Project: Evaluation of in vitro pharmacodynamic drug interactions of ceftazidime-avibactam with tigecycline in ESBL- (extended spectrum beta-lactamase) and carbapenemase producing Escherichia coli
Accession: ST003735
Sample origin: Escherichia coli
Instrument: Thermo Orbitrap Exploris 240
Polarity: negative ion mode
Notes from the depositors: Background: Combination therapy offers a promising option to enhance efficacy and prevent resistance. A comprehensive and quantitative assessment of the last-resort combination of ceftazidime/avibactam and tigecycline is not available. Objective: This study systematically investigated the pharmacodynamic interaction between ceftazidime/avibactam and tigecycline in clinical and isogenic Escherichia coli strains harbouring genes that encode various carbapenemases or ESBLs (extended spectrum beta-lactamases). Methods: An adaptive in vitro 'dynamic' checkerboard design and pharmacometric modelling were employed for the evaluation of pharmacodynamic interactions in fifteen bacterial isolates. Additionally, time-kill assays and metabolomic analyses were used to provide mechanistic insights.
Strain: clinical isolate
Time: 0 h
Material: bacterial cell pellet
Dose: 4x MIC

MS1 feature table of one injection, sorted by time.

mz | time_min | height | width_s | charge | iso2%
110.9854 | 11.33 | 1.3e5 | 9 | - | -
106.0412 | 11.33 | 7.6e4 | 3 | - | -
61.0183 | 11.34 | 2.1e6 | 2 | - | -
167.8777 | 11.34 | 8.3e5 | 6 | - | -
169.8774 | 11.34 | 7.6e5 | 6 | - | -
158.9120 | 11.34 | 3.3e5 | 5 | - | -
169.8748 | 11.34 | 2.4e5 | 6 | - | -
171.8745 | 11.34 | 2.3e5 | 6 | - | -
123.9022 | 11.34 | 1.6e5 | 125 | - | -
208.9348 | 11.34 | 1.5e5 | 6 | - | -
60.0180 | 11.34 | 1.1e5 | 3 | - | -
235.9538 | 11.34 | 7.3e4 | 6 | - | -
272.8833 | 11.35 | 1.6e5 | 6 | - | -
250.9817 | 11.35 | 8.2e4 | 7 | - | -
236.9530 | 11.36 | 3.5e5 | 50 | - | -
179.0383 | 11.36 | 1.2e5 | 6 | - | -
146.9661 | 11.37 | 1.2e6 | 5 | - | -
156.9910 | 11.37 | 5.0e5 | 22 | - | -
245.0600 | 11.37 | 9.5e4 | 4 | - | -
313.9312 | 11.37 | 7.8e4 | 6 | - | -
116.9287 | 11.38 | 4.7e5 | 5 | - | -
73.0295 | 11.38 | 4.4e5 | 8 | - | -
146.0460 | 11.39 | 1.2e6 | 2 | - | -
89.0245 | 11.39 | 3.2e5 | 49 | 1 | -
136.8918 | 11.41 | 5.7e5 | 6 | - | -
231.0236 | 11.41 | 3.1e5 | 4 | - | -
73.5676 | 11.41 | 9.6e4 | 3 | - | -
176.8435 | 11.41 | 9.4e4 | 11 | - | -
178.8432 | 11.41 | 8.8e4 | 13 | - | -
134.8948 | 11.42 | 1.7e6 | 16 | - | -
102.0561 | 11.42 | 2.8e5 | 2 | - | -
744.1049 | 11.42 | 1.2e5 | 6 | 1 | -
540.0539 | 11.44 | 1.7e6 | 6 | 1 | 5
133.0144 | 11.44 | 2.6e5 | 17 | - | -
662.6032 | 11.44 | 1.4e5 | 4 | - | -
406.0025 | 11.44 | 1.1e5 | 8 | - | -
194.9970 | 11.44 | 9.4e4 | 4 | - | -
61.0181 | 11.45 | 2.1e6 | 9 | - | -
131.0351 | 11.45 | 2.3e5 | 21 | - | -
128.0354 | 11.47 | 1.5e6 | 3 | - | -
158.9393 | 11.47 | 4.5e5 | 53 | - | -
387.2254 | 11.47 | 9.4e4 | 6 | - | -
184.9742 | 11.47 | 7.1e4 | 8 | - | -
134.8951 | 11.48 | 6.9e5 | 5 | - | -
809.1543 | 11.48 | 2.9e5 | 6 | 1 | -
831.1368 | 11.48 | 1.4e5 | 6 | 1 | -
814.1714 | 11.48 | 7.7e4 | 6 | - | -
309.0400 | 11.48 | 7.6e4 | 8 | - | -
102.0561 | 11.49 | 1.2e6 | 4 | 1 | -
306.0403 | 11.49 | 1.7e5 | 7 | - | -
735.1101 | 11.49 | 1.4e5 | 5 | 2 | -
746.1009 | 11.49 | 1.1e5 | 8 | 2 | -
217.0832 | 11.49 | 1.1e5 | 5 | - | -
183.9709 | 11.50 | 2.1e6 | 8 | - | -
245.9713 | 11.50 | 1.8e6 | 8 | 1 | 3
808.1180 | 11.50 | 2.4e5 | 5 | 1 | -
227.9608 | 11.50 | 2.4e5 | 8 | - | -
173.0447 | 11.50 | 1.4e5 | 8 | - | -
106.0412 | 11.50 | 1.1e5 | 4 | - | -
315.0813 | 11.51 | 1.8e6 | 6 | 1 | -
133.0523 | 11.51 | 8.9e5 | 6 | - | -
150.0594 | 11.51 | 8.8e5 | 5 | - | -
320.0980 | 11.51 | 8.4e5 | 6 | 1 | -
148.0503 | 11.51 | 5.6e5 | 6 | 1 | -
106.0696 | 11.51 | 5.6e5 | 5 | - | -
250.9881 | 11.51 | 5.2e5 | 7 | - | -
337.0633 | 11.51 | 4.8e5 | 6 | 1 | -
187.9844 | 11.51 | 4.8e5 | 8 | - | -
146.0491 | 11.51 | 3.9e5 | 6 | - | -
191.0199 | 11.51 | 3.9e5 | 11 | - | -
146.0701 | 11.51 | 3.9e5 | 4 | - | -
201.9815 | 11.51 | 3.3e5 | 8 | - | -
353.0374 | 11.51 | 3.0e5 | 6 | - | -
165.9603 | 11.51 | 2.9e5 | 8 | - | -
246.9713 | 11.51 | 2.4e5 | 7 | 1 | -
228.0491 | 11.51 | 2.4e5 | 8 | - | -
336.0721 | 11.51 | 2.3e5 | 5 | - | -
184.9710 | 11.51 | 2.0e5 | 8 | - | -
146.0510 | 11.51 | 2.0e5 | 6 | - | -
146.0520 | 11.51 | 1.9e5 | 3 | - | -
146.0225 | 11.51 | 1.6e5 | 7 | - | -
146.0383 | 11.51 | 1.6e5 | 3 | - | -
152.0599 | 11.51 | 1.5e5 | 5 | - | -
358.0542 | 11.51 | 1.4e5 | 5 | - | -
133.9919 | 11.51 | 1.2e5 | 13 | - | -
325.1148 | 11.51 | 9.9e4 | 6 | - | -
363.0558 | 11.51 | 8.7e4 | 6 | - | -
78.9591 | 11.51 | 8.5e4 | 6 | - | -
169.9737 | 11.51 | 7.4e4 | 7 | - | -
159.9394 | 11.51 | 7.0e4 | 12 | - | -
136.0438 | 11.52 | 1.0e6 | 2 | - | -
168.0280 | 11.52 | 6.3e5 | 8 | - | -
331.0553 | 11.52 | 5.0e5 | 5 | 1 | 8
146.0217 | 11.52 | 3.4e5 | 5 | - | -
375.0193 | 11.52 | 1.2e5 | 6 | - | -
181.9765 | 11.52 | 1.2e5 | 8 | - | -
243.9768 | 11.52 | 1.0e5 | 8 | - | -
414.5474 | 11.52 | 8.1e4 | 8 | - | -
342.0802 | 11.53 | 2.1e5 | 6 | - | -
100.9337 | 11.53 | 2.0e5 | 12 | - | -
184.0019 | 11.53 | 8.1e4 | 8 | - | -
205.9948 | 11.53 | 7.3e4 | 9 | - | -
163.0402 | 11.54 | 3.4e5 | 3 | 1 | -
245.1145 | 11.54 | 1.6e5 | 8 | - | -
359.0454 | 11.54 | 1.5e5 | 6 | - | -
218.0672 | 11.54 | 1.5e5 | 7 | - | -
205.0355 | 11.54 | 1.1e5 | 13 | - | -
273.8833 | 11.54 | 7.0e4 | 8 | - | -
98.0249 | 11.55 | 4.5e5 | 10 | - | -
132.0304 | 11.55 | 3.3e5 | 3 | - | -
102.0383 | 11.55 | 1.2e5 | 9 | - | -
135.0405 | 11.56 | 2.8e5 | 2 | - | -
181.0508 | 11.56 | 1.4e5 | 4 | - | -
169.8774 | 11.56 | 9.1e4 | 20 | - | -
305.0790 | 11.57 | 5.0e5 | 4 | - | -
116.9287 | 11.57 | 3.5e5 | 11 | - | -
91.0505 | 11.57 | 3.0e5 | 3 | - | -
91.0554 | 11.57 | 1.5e5 | 4 | - | -
231.0237 | 11.57 | 1.3e5 | 4 | - | -
218.9424 | 11.57 | 1.2e5 | 8 | - | -
310.0958 | 11.57 | 1.1e5 | 5 | - | -
321.0531 | 11.57 | 1.0e5 | 4 | - | -
136.0471 | 11.57 | 9.0e4 | 4 | - | -
180.9910 | 11.58 | 2.4e5 | 6 | 1 | -
304.9792 | 11.58 | 1.2e5 | 15 | - | -
327.0610 | 11.58 | 1.1e5 | 6 | - | -
311.0015 | 11.58 | 9.2e4 | 6 | - | -
61.0182 | 11.59 | 2.1e6 | 7 | - | -
132.0304 | 11.59 | 6.6e5 | 6 | 1 | -
155.0019 | 11.59 | 4.6e5 | 15 | - | -
135.0405 | 11.59 | 3.5e5 | 5 | - | -
235.9691 | 11.59 | 2.8e5 | 6 | - | -
127.9721 | 11.59 | 9.7e4 | 5 | - | -
194.9060 | 11.60 | 2.3e6 | 5 | - | -
145.9827 | 11.60 | 1.3e5 | 6 | - | -
138.0481 | 11.60 | 9.5e4 | 7 | - | -
218.0469 | 11.60 | 8.6e4 | 9 | - | -
295.0767 | 11.61 | 6.2e5 | 7 | - | -
136.8918 | 11.61 | 6.0e5 | 6 | - | -
311.0507 | 11.61 | 1.2e5 | 7 | - | -
317.0588 | 11.61 | 8.7e4 | 6 | - | -
161.9138 | 11.61 | 7.0e4 | 9 | - | -
165.0195 | 11.62 | 3.6e5 | 36 | - | -
132.9004 | 11.62 | 1.0e5 | 14 | - | -
237.9530 | 11.62 | 8.6e4 | 21 | - | -
134.8948 | 11.63 | 2.0e6 | 15 | - | -
192.9116 | 11.63 | 1.2e5 | 16 | - | -
240.0288 | 11.63 | 9.0e4 | 9 | - | -
356.1720 | 11.63 | 7.4e4 | 11 | - | -
291.0633 | 11.63 | 7.1e4 | 6 | - | -
61.0183 | 11.64 | 2.0e6 | 3 | - | -
236.9530 | 11.64 | 5.6e5 | 21 | 1 | 4
195.9060 | 11.64 | 3.4e5 | 16 | 1 | 3
251.9847 | 11.64 | 1.6e5 | 12 | - | -
137.8920 | 11.65 | 8.7e4 | 13 | - | -
103.0038 | 11.65 | 8.2e4 | 18 | - | -
221.0214 | 11.66 | 4.8e5 | 11 | - | -
61.0181 | 11.67 | 2.1e6 | 4 | - | -
243.0624 | 11.73 | 9.3e4 | 5 | - | -
405.0323 | 11.73 | 7.4e4 | 7 | - | -
231.0988 | 11.74 | 1.6e6 | 5 | 1 | 1
345.0109 | 11.74 | 1.2e5 | 7 | 1 | -
239.0675 | 11.75 | 1.2e5 | 6 | - | -
279.0599 | 11.75 | 8.0e4 | 5 | - | -
83.0251 | 11.76 | 3.6e5 | 42 | - | -
146.9661 | 11.77 | 1.1e6 | 7 | - | -
127.0014 | 11.77 | 1.9e5 | 6 | - | -
116.9287 | 11.78 | 5.9e5 | 23 | - | -
155.0019 | 11.79 | 4.9e5 | 14 | - | -
61.0181 | 11.80 | 2.0e6 | 6 | - | -
156.9910 | 11.80 | 5.0e5 | 6 | - | -
146.9661 | 11.81 | 1.5e6 | 3 | - | -
188.0566 | 11.81 | 1.3e5 | 8 | 1 | -
117.0194 | 11.82 | 7.6e5 | 3 | - | -
174.0410 | 11.84 | 3.9e5 | 4 | - | -
172.9581 | 11.84 | 2.0e5 | 17 | - | -
196.9945 | 11.84 | 7.0e4 | 16 | - | -
61.0182 | 11.86 | 1.9e6 | 3 | - | -
146.9661 | 11.86 | 1.7e6 | 4 | - | -
119.9471 | 11.86 | 8.0e4 | 16 | - | -
160.0617 | 11.87 | 2.7e5 | 6 | 1 | -
174.0409 | 11.89 | 6.1e5 | 3 | 1 | -
73.0295 | 11.90 | 1.8e6 | 6 | - | -
145.0508 | 11.91 | 1.1e5 | 9 | - | -
117.0165 | 11.92 | 1.6e5 | 2 | - | -
61.0181 | 11.93 | 2.1e6 | 7 | - | -
117.0359 | 11.93 | 1.2e5 | 3 | - | -
221.0045 | 11.94 | 9.8e4 | 11 | - | -
316.9658 | 11.97 | 1.3e5 | 7 | - | -
294.9838 | 11.97 | 9.3e4 | 7 | - | -
99.0089 | 11.98 | 1.2e6 | 4 | 1 | -
201.9971 | 11.98 | 1.1e6 | 8 | - | -
300.9919 | 11.98 | 1.5e5 | 7 | 1 | -
236.9784 | 11.98 | 7.8e4 | 11 | - | -
257.0280 | 11.99 | 8.8e5 | 5 | 1 | -
279.0099 | 11.99 | 2.0e5 | 6 | - | -
216.9447 | 12.00 | 7.8e5 | 8 | 1 | -
217.9449 | 12.00 | 9.8e4 | 7 | - | -
397.0371 | 12.00 | 9.3e4 | 5 | - | -
146.9661 | 12.01 | 1.7e6 | 7 | - | -
